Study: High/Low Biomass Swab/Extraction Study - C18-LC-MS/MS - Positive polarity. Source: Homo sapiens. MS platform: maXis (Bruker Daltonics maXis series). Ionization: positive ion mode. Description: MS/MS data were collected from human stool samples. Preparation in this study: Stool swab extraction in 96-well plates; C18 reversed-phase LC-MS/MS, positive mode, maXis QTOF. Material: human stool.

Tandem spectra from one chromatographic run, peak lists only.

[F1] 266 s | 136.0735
peak           mass/charge    Height
1              136.0741       100
2              125.9506       7
3              124.0478       25
4              117.9941       22
5              115.0496       29
6              108.0805       23
7              99.9807        12

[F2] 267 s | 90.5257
peak           mass/charge    Height
1              88.0243        100
2              87.9621        22
3              87.0044        43
4              79.0146        27

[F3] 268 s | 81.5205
peak           mass/charge    Height
1              79.0182        100

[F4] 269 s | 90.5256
peak           mass/charge    Height
1              90.5221        63
2              88.0229        100
3              80.3671        10
4              79.5138        64
5              79.0182        62

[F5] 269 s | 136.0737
peak           mass/charge    Height
1              136.0738       100
2              133.0657       15
3              130.8845       5
4              124.0500       15
5              117.9617       7
6              112.0223       13
7              97.9907        8
8              95.0627        16

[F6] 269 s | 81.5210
peak           mass/charge    Height
1              79.0180        100

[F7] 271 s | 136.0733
peak           mass/charge    Height
1              136.0734       100
2              127.0239       11
3              126.0441       11
4              125.1419       3
5              125.0352       13
6              125.0129       6
7              124.0567       10
8              106.0417       10
9              95.9098        7
10             95.0860        10

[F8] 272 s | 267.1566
peak           mass/charge    Height
1              267.1561       100
2              265.1490       23
3              251.1933       19
4              244.1130       21
5              236.1063       22
6              181.0560       22
7              179.0578       18
8              174.0753       19
9              136.0848       19
10             131.0074       19

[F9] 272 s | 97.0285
peak           mass/charge    Height
1              97.0268        100
2              94.5285        85

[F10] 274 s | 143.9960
peak           mass/charge    Height
1              143.9965       45
2              140.0115       30
3              127.0709       31
4              125.9885       47
5              122.0211       100
6              115.9470       31
7              105.0369       33
8              104.0084       32
9              101.9484       56
10             84.9620        44

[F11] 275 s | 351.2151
peak           mass/charge    Height
1              351.2118       100
2              320.6622       24
3              313.0604       28
4              282.1507       25
5              216.1137       24
6              209.0754       30
7              185.0857       23
8              150.1105       24
9              114.0913       37
10             109.1040       23

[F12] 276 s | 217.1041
peak           mass/charge    Height
1              215.1093       35
2              195.0453       34
3              183.0437       29
4              181.0773       28
5              179.0018       28
6              174.0936       32
7              157.0707       30
8              144.1015       28
9              123.1151       28
10             105.0328       100

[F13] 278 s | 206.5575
peak           mass/charge    Height
1              197.0108       79
2              195.0453       55
3              183.0787       61
4              179.0019       51
5              164.1150       47
6              159.0479       47
7              149.0915       48
8              130.0873       44
9              125.9852       47
10             105.0322       100

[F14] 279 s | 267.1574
peak           mass/charge    Height
1              267.1546       100
2              260.1548       27
3              250.8846       25
4              236.1216       26
5              219.8858       25
6              186.1174       26
7              167.1111       23
8              167.0572       23
9              101.0611       32
10             101.0271       23

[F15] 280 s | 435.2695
peak           mass/charge    Height
1              435.2720       100
2              433.2552       12
3              432.2650       11
4              355.0612       10
5              327.0879       13
6              291.1681       11
7              233.0752       13
8              213.1599       12
9              120.0655       11
10             105.0368       11

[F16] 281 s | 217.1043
peak           mass/charge    Height
1              217.1042       100
2              210.1229       19
3              207.0676       18
4              199.0923       15
5              195.0593       18
6              158.0836       22
7              141.0484       14
8              130.9640       17
9              115.0602       20
10             105.0327       30

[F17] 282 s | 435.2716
peak           mass/charge    Height
1              435.2727       100
2              433.2521       20
3              433.2173       19
4              394.0610       18
5              384.7160       15
6              294.6762       19
7              283.2032       15
8              275.1378       15
9              198.0305       18
10             105.0735       16

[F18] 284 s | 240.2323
peak           mass/charge    Height
1              240.2328       100
2              227.0985       8
3              201.1401       8
4              199.0196       8
5              163.1130       8
6              163.0751       60
7              157.0010       8
8              130.0488       7
9              105.0319       12
10             85.0754        8

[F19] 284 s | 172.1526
peak           mass/charge    Height
1              172.1513       100
2              170.1577       44
3              168.0402       36
4              160.0811       53
5              159.0567       39
6              155.1060       87
7              154.9624       44
8              150.0152       39
9              128.1069       39
10             114.0919       39

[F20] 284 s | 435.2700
peak           mass/charge    Height
1              435.2719       100
2              433.2456       22
3              433.2196       13
4              433.0015       11
5              289.1601       13
6              285.1509       13
7              240.2332       12
8              233.1526       12
9              232.1273       13
10             229.1442       11

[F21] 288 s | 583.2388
peak           mass/charge    Height
1              583.2351       100
2              581.3585       52
3              580.3465       46
4              523.2128       65
5              486.0889       49
6              382.1937       53
7              337.1065       73
8              267.1560       57
9              263.1585       58
10             118.0762       49

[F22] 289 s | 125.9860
peak           mass/charge    Height
1              124.0523       39
2              123.0026       19
3              121.0020       42
4              115.0454       81
5              112.0308       41
6              109.1019       21
7              97.0620        36
8              88.0256        46
9              84.9580        100

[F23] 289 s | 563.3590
peak           mass/charge    Height
1              561.3355       100
2              541.7175       46
3              436.1805       48
4              337.1066       46
5              261.1048       59
6              249.1367       53
7              243.1262       45
8              240.1315       49
9              183.1057       44
10             149.0648       52

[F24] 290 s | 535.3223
peak           mass/charge    Height
1              535.3198       100
2              533.3008       66
3              533.2881       24
4              475.1183       24
5              419.2285       25
6              309.2132       22
7              301.7802       22
8              267.1556       32
9              237.0757       28
10             195.1400       23

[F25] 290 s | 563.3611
peak           mass/charge    Height
1              563.3658       100
2              561.3470       49
3              561.3057       20
4              367.6540       17
5              337.1038       22
6              282.1039       17
7              251.1298       21
8              173.1323       17
9              133.1093       17
10             111.0879       16

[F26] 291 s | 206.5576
peak           mass/charge    Height
1              203.0599       20
2              197.0080       18
3              195.0441       24
4              190.1043       24
5              188.0702       21
6              178.0031       21
7              165.0230       16
8              161.9901       17
9              105.0321       100
10             97.9888        14

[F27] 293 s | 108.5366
peak           mass/charge    Height
1              106.3717       47
2              98.5108        100
3              97.9927        50
4              87.0044        58
5              77.0179        53

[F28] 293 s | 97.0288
peak           mass/charge    Height
1              88.5205        100
2              83.5619        62

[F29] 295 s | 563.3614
peak           mass/charge    Height
1              563.3615       100
2              561.3411       49
3              561.3127       25
4              558.3212       23
5              421.1196       28
6              396.0216       25
7              395.2346       24
8              348.1981       22
9              337.1039       25
10             183.1057       22

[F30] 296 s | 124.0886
peak           mass/charge    Height
1              124.0871       100
2              113.9647       31
3              111.0503       43
4              105.9355       17
5              100.0524       30
6              100.0285       26
7              82.0261        23
8              77.0337        23

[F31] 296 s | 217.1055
peak           mass/charge    Height
1              217.1074       100
2              205.1044       28
3              204.0584       28
4              199.1741       27
5              195.0495       69
6              179.0739       30
7              147.9891       33
8              129.9764       29
9              105.0328       60
10             96.1144        31

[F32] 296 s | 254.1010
peak           mass/charge    Height
1              233.1039       52
2              232.1154       57
3              213.0935       88
4              211.0899       52
5              172.0967       100
6              153.1414       48
7              143.0748       55
8              124.8308       50
9              111.1194       47
10             105.0391       46

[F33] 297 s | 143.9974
peak           mass/charge    Height
1              143.9938       96
2              126.0644       43
3              125.9886       59
4              122.0190       100
5              121.9685       89
6              104.0070       86
7              101.9485       68
8              88.0778        50
9              84.9597        68
10             75.0038        60

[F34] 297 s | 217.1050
peak           mass/charge    Height
1              217.1074       100
2              200.1010       30
3              195.0846       29
4              194.1083       29
5              165.0920       28
6              164.0590       33
7              160.9885       34
8              137.0864       35
9              105.0343       93
10             97.9928        28

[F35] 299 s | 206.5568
peak           mass/charge    Height
1              195.0443       50
2              194.0861       55
3              189.0723       59
4              167.0495       54
5              165.0511       52
6              150.9789       51
7              125.9868       100
8              125.0952       54
9              108.0475       69
10             95.0511        54

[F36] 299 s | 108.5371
peak           mass/charge    Height
1              98.0157        100
2              96.0111        62
3              87.0034        76

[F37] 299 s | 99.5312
peak           mass/charge    Height
1              98.0222        35
2              97.0331        33
3              91.0394        13
4              91.0052        17
5              90.9492        19
6              88.0220        100
7              79.0218        28

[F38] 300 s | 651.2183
peak           mass/charge    Height
1              649.3680       13
2              636.6538       8
3              533.0212       7
4              338.2569       8
5              338.1075       21
6              337.1672       7
7              337.1064       100
8              336.3001       10
9              328.7014       8
10             134.0424       7

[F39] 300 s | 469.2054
peak           mass/charge    Height
1              469.2041       100
2              467.2465       28
3              293.2137       37
4              262.1155       30
5              261.1094       26
6              249.1495       34
7              147.1176       37
8              121.0437       24
9              101.0592       25
10             91.0553        22

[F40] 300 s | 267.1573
peak           mass/charge    Height
1              267.1570       100
2              249.1338       23
3              216.1139       21
4              206.1136       17
5              199.0255       17
6              197.0222       18
7              194.9764       17
8              172.0981       17
9              161.0578       19
10             131.0030       18

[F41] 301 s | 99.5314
peak           mass/charge    Height
1              98.0204        74
2              97.9889        62
3              97.0249        31
4              89.9858        43
5              88.0260        78
6              79.0155        100

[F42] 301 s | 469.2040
peak           mass/charge    Height
1              469.2063       100
2              435.2863       24
3              409.1733       28
4              364.1631       23
5              337.1027       27
6              262.1151       47
7              261.1115       40
8              245.1394       23
9              105.0717       25
10             93.0709        23

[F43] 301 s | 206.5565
peak           mass/charge    Height
1              204.9222       97
2              203.1189       71
3              196.0829       100
4              195.0375       83
5              186.0473       88
6              182.1010       91
7              156.9962       77
8              149.0771       80
9              144.0014       87
10             84.9600        80

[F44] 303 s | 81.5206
peak           mass/charge    Height
1              79.0184        100
2              78.9440        25
3              74.8644        4

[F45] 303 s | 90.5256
peak           mass/charge    Height
1              88.0703        6
2              88.0234        100
3              88.0032        18
4              82.0152        22
5              79.1153        6
6              79.0188        33
7              75.0107        25

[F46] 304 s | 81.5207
peak           mass/charge    Height
1              79.7515        53
2              79.6167        21
3              79.1207        25
4              79.0193        100

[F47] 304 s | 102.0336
peak           mass/charge    Height
1              100.0306       18
2              97.0291        29
3              95.9487        11
4              93.0593        4
5              91.0260        8
6              88.0231        100
7              79.0623        6
8              79.0179        67

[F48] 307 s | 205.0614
peak           mass/charge    Height
1              194.0917       77
2              193.0433       92
3              192.0694       73
4              155.0764       97
5              145.1009       74
6              142.0848       78
7              140.9991       87
8              132.9718       85
9              131.0892       77
10             130.0888       100

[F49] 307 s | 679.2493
peak           mass/charge    Height
1              513.7137       13
2              494.6787       13
3              466.6625       11
4              452.5207       12
5              366.6857       15
6              366.1413       14
7              365.1373       100
8              360.9262       13
9              338.1033       19
10             337.1053       44

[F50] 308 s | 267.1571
peak           mass/charge    Height
1              267.1580       100
2              249.1743       25
3              246.1269       26
4              206.0306       31
5              204.0463       24
6              187.1198       26
7              186.1137       29
8              153.0625       35
9              95.0852        25
10             91.0544        31

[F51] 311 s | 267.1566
peak           mass/charge    Height
1              267.1562       100
2              231.0472       28
3              226.1804       29
4              226.1026       27
5              220.1335       28
6              209.0812       27
7              207.0221       36
8              199.0674       25
9              185.0830       27
10             172.0984       44

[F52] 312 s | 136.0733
peak           mass/charge    Height
1              136.0732       100
2              125.0551       22
3              124.0522       23
4              116.9575       7
5              105.0369       13
6              97.9975        22
7              90.0611        13

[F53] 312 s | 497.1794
peak           mass/charge    Height
1              497.1790       100
2              439.1000       11
3              381.0946       15
4              362.0940       11
5              277.0762       15
6              267.1664       12
7              262.1112       11
8              261.1075       16
9              233.1673       12
10             233.0769       26

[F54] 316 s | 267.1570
peak           mass/charge    Height
1              267.1571       100
2              260.1995       33
3              249.2025       28
4              248.1396       31
5              237.1583       29
6              237.1246       30
7              212.1395       27
8              207.2051       26
9              144.0012       25
10             105.0361       33

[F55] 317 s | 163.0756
peak           mass/charge    Height
1              163.0764       100
2              160.0525       20
3              147.0520       20
4              142.0681       22
5              142.0515       24
6              132.0608       17
7              121.9552       19
8              120.0808       21
9              110.9768       18
10             105.0347       57

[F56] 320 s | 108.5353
peak           mass/charge    Height
1              103.8745       75
2              97.0292        100
3              87.0025        67
4              79.0163        76

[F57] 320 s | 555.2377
peak           mass/charge    Height
1              555.2375       100
2              495.2174       54
3              388.1593       59
4              386.3166       51
5              337.1070       73
6              304.0777       50
7              285.1338       50
8              265.7383       60
9              233.1611       73
10             179.1534       51

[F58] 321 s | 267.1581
peak           mass/charge    Height
1              267.1571       100
2              227.1170       20
3              224.0979       25
4              210.1374       21
5              190.0713       22
6              186.1140       24
7              183.0652       21
8              173.0642       18
9              168.0556       24
10             101.0644       22

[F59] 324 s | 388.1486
peak           mass/charge    Height
1              365.1330       79
2              363.0328       83
3              359.1353       85
4              341.1298       100
5              323.1177       67
6              275.1519       90
7              273.1497       64
8              229.0718       61
9              197.0163       66
10             154.9314       73

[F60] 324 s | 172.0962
peak           mass/charge    Height
1              160.0697       57
2              150.0160       80
3              142.0704       81
4              132.0014       86
5              131.9282       60
6              128.9830       52
7              125.1129       86
8              125.0974       61
9              114.0881       100
10             84.9580        67

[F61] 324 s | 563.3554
peak           mass/charge    Height
1              561.3447       100
2              561.0864       54
3              491.2967       39
4              456.6575       38
5              447.2658       94
6              363.2133       53
7              340.0544       40
8              332.1160       38
9              251.1259       44
10             207.1049       51

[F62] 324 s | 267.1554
peak           mass/charge    Height
1              267.1580       100
2              263.1583       23
3              249.2590       26
4              234.1307       23
5              231.1226       20
6              209.1184       22
7              203.1328       21
8              187.1161       31
9              186.1114       23
10             175.1182       20

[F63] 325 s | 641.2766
peak           mass/charge    Height
1              641.2805       100
2              582.2640       17
3              581.2472       30
4              508.0823       11
5              441.0561       12
6              402.2001       12
7              337.1100       15
8              316.1917       12
9              259.1702       12
10             199.1473       30

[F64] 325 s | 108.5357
peak           mass/charge    Height
1              97.9927        51
2              77.9981        100

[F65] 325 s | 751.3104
peak           mass/charge    Height
1              702.8845       78
2              564.3549       55
3              559.8157       67
4              466.0395       49
5              447.0892       47
6              437.1982       100
7              375.0789       47
8              368.2106       50
9              336.8102       45
10             250.0820       59

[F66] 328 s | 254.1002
peak           mass/charge    Height
1              254.0982       63
2              244.1221       47
3              235.1295       47
4              233.1126       48
5              232.0695       45
6              232.0302       47
7              195.1021       46
8              190.0986       50
9              172.0939       100
10             163.0766       42

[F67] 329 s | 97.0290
peak           mass/charge    Height
1              97.5110        46
2              97.3089        9
3              97.0746        100

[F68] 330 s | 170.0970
peak           mass/charge    Height
1              170.0963       100
2              153.0895       19
3              152.0458       13
4              151.0716       18
5              149.0089       16
6              141.0910       15
7              132.9464       13
8              127.9599       13
9              125.9862       17
10             93.0592        15

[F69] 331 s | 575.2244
peak           mass/charge    Height
1              404.3653       8
2              377.1570       9
3              371.0830       7
4              339.1108       11
5              338.1090       14
6              337.1053       100
7              284.2347       6
8              262.1144       8
9              261.1086       40
10             227.1229       8

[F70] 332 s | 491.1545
peak           mass/charge    Height
1              476.1158       10
2              475.1035       16
3              406.0985       7
4              336.0953       10
5              335.1039       20
6              334.0958       100
7              283.0963       8
8              267.0500       9
9              149.0603       14
10             105.0327       15

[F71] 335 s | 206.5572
peak           mass/charge    Height
1              204.0543       50
2              197.0132       100
3              196.1218       26
4              195.1028       30
5              195.0504       87
6              182.1224       51
7              163.1182       29
8              160.9922       33
9              106.0390       27
10             105.0339       94

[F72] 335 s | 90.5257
peak           mass/charge    Height
1              88.0235        100
2              87.8820        29
3              87.0071        30
4              79.0198        75

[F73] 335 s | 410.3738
peak           mass/charge    Height
1              410.3740       100
2              393.3548       14
3              376.3600       11
4              376.3202       14
5              358.3085       11
6              349.3299       17
7              348.3270       12
8              338.3409       12
9              238.2191       10
10             127.1517       12

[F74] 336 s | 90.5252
peak           mass/charge    Height
1              90.5240        55
2              88.0212        100
3              81.5208        52
4              79.0175        87

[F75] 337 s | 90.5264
peak           mass/charge    Height
1              90.5240        27
2              88.5243        27
3              88.3616        7
4              88.0244        100
5              87.8112        18
6              87.5859        5
7              85.5179        21
8              80.2441        4
9              79.0171        45
10             78.0649        4

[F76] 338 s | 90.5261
peak           mass/charge    Height
1              88.0234        100
2              87.0045        15
3              79.0168        58

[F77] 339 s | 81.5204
peak           mass/charge    Height
1              79.5139        13
2              79.0182        100

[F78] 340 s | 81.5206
peak           mass/charge    Height
1              79.5228        29
2              79.0166        100

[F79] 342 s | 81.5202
peak           mass/charge    Height
1              79.0175        100
2              75.0107        51

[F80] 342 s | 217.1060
peak           mass/charge    Height
1              217.1047       100
2              196.1254       21
3              195.1112       41
4              195.0490       34
5              187.1160       38
6              162.0914       21
7              117.0437       21
8              105.0518       26
9              105.0337       20
10             105.0004       20

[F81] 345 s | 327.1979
peak           mass/charge    Height
1              327.1988       100
2              325.0668       69
3              308.2455       92
4              305.1640       69
5              274.0311       83
6              267.2672       69
7              251.0798       71
8              221.0784       69
9              159.0805       88
10             117.0586       68

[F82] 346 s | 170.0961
peak           mass/charge    Height
1              170.0970       100
2              160.0098       17
3              158.0292       20
4              153.0860       16
5              152.1098       18
6              146.9726       22
7              123.0755       18
8              109.0625       20
9              102.9729       15
10             92.0456        15

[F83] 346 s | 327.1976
peak           mass/charge    Height
1              308.2877       67
2              291.2149       100
3              287.0444       96
4              215.1037       66
5              185.0263       68
6              143.9942       66
7              139.0183       76
8              123.1108       64
9              93.0728        63
10             91.0507        74

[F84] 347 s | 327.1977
peak           mass/charge    Height
1              320.9614       81
2              303.1288       75
3              293.0101       75
4              285.2886       100
5              272.0011       90
6              175.9797       73
7              169.0314       71
8              133.0727       70
9              131.0893       82
10             91.0545        70

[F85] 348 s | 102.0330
peak           mass/charge    Height
1              100.0324       18
2              97.0302        35
3              91.0260        21
4              89.0208        19
5              88.0256        100
6              86.8951        7
7              82.0225        18
8              79.1119        6
9              79.0182        41

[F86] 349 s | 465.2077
peak           mass/charge    Height
1              442.1899       100
2              438.1889       32
3              420.1977       30
4              419.1803       42
5              401.1789       36
6              399.1352       32
7              383.1527       42
8              343.1926       36
9              292.0237       48
10             143.0817       30

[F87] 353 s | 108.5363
peak           mass/charge    Height
1              97.9966        100
2              97.0307        78
3              96.0081        89
4              88.0255        86
5              87.0055        74

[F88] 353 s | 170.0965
peak           mass/charge    Height
1              170.0960       100
2              159.0705       25
3              147.9914       19
4              143.9941       22
5              131.9466       23
6              128.9876       15
7              128.0216       20
8              123.0776       23
9              117.0307       25
10             93.0574        18

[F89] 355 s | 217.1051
peak           mass/charge    Height
1              217.1052       100
2              207.0564       22
3              204.0605       20
4              195.0594       18
5              179.9314       23
6              177.1368       21
7              174.9762       21
8              160.9884       28
9              148.0903       19
10             118.1388       22

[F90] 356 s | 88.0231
peak           mass/charge    Height
1              88.0203        100
2              86.5192        86

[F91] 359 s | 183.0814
peak           mass/charge    Height
1              183.0809       58
2              180.0728       40
3              165.0868       81
4              162.0067       62
5              141.9591       100
6              139.0346       50
7              125.0618       39
8              125.0463       42
9              115.9834       46
10             106.0377       48

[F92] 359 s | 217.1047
peak           mass/charge    Height
1              217.1051       100
2              195.0400       30
3              174.0622       23
4              164.0895       26
5              152.0630       23
6              141.0934       27
7              109.0230       23
8              106.0377       24
9              105.0336       36
10             97.9907        22

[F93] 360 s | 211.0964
peak           mass/charge    Height
1              199.0672       61
2              194.0998       63
3              190.0082       61
4              189.0448       71
5              179.0231       76
6              170.9651       71
7              150.0657       60
8              149.0592       87
9              134.1113       71
10             105.0345       100

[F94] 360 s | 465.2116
peak           mass/charge    Height
1              442.1916       66
2              441.7913       80
3              437.1871       76
4              427.6643       100
5              419.1758       83
6              395.1039       70
7              387.1613       72
8              365.1475       91
9              261.1038       76
10             226.0995       87

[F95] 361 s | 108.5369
peak           mass/charge    Height
1              99.0920        50
2              97.9454        33
3              90.8970        81
4              88.0236        100
5              81.0314        90

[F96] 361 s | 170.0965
peak           mass/charge    Height
1              170.0977       100
2              167.0390       30
3              162.0076       24
4              160.0624       31
5              156.1824       29
6              155.9787       30
7              146.0267       29
8              131.9305       27
9              95.0820        29
10             92.0493        33

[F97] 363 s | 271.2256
peak           mass/charge    Height
1              267.0981       75
2              265.0485       88
3              242.1412       92
4              227.0319       100
5              225.2184       73
6              197.0638       86
7              190.0027       69
8              188.0974       95
9              113.0938       81
10             95.0898        77

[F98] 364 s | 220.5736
peak           mass/charge    Height
1              209.0596       32
2              197.0470       30
3              178.9959       30
4              168.0840       29
5              168.0350       35
6              162.0075       34
7              160.9895       38
8              153.9912       41
9              135.1147       31
10             105.0363       100

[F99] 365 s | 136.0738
peak           mass/charge    Height
1              136.0737       100
2              134.0445       57

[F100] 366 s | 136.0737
peak           mass/charge    Height
1              136.0744       100
2              119.0851       35
3              109.0749       35
4              106.9816       22
5              96.0208        25
6              81.0673        24
